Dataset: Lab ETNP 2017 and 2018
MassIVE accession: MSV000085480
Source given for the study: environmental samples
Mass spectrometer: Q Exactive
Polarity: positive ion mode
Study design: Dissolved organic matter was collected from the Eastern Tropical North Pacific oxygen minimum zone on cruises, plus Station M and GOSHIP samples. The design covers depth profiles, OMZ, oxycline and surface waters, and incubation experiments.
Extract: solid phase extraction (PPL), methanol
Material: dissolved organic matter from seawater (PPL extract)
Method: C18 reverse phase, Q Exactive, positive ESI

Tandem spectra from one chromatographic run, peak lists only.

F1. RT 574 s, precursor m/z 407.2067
407.210 999
329.175 492
157.102 421
269.153 416
375.180 384
347.186 369
199.111 348
315.159 346
237.127 335
255.138 314

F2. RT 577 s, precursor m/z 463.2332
427.210 999
197.133 863
431.205 797
93.070 672
105.070 665
185.133 410
191.107 399
145.101 381
149.096 362
121.101 356

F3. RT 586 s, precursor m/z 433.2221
433.226 999
401.195 274
157.101 243
415.210 208
323.164 190
159.117 187
295.168 185
143.086 183
107.085 177
119.085 165

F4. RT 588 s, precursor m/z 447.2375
447.242 999
119.085 456
109.101 446
133.101 424
415.211 410
121.101 363
147.080 351
351.193 346
369.206 345
135.080 324

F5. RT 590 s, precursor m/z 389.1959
389.192 999
357.168 234
119.086 200
329.174 199
145.101 187
315.159 172
283.168 171
269.153 170
371.221 169
297.147 165

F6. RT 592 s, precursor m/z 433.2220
433.228 999
401.194 357
355.189 238
107.086 235
95.086 228
295.169 224
185.095 224
105.070 221
121.101 216
341.174 215

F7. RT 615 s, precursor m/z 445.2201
445.213 999
119.086 137
413.233 128
95.085 121
93.070 118
173.096 71
131.086 68
430.089 68
349.214 66
183.117 65

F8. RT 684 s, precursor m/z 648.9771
512.987 999
569.052 704
510.989 514
334.171 396
567.053 384
487.125 359
541.056 355
428.116 270
413.091 260
489.124 235

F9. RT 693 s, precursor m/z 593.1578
310.310 999
309.326 331
327.336 238

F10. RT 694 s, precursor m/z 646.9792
510.990 999
487.129 552
274.907 521
567.054 510
350.939 336
334.172 318
431.065 298
428.113 232
415.032 200
193.101 190

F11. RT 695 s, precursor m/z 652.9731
514.986 999
571.050 607
489.126 524
278.902 327
543.055 312
237.091 263
334.171 241
430.113 221
249.127 217
349.194 211

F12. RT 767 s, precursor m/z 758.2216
299.061 999
167.055 401
359.028 396
91.057 367
239.095 239
225.043 213
149.045 176
344.976 146
355.070 138
281.050 108

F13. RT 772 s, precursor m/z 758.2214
299.061 999
359.028 360
167.055 353
91.057 327
239.095 236
225.043 181
149.045 165
344.977 147
415.036 135
281.050 113

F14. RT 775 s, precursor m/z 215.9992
87.977 999
173.988 711
174.103 68
175.098 49
134.071 48
176.106 34
151.940 25
188.118 24
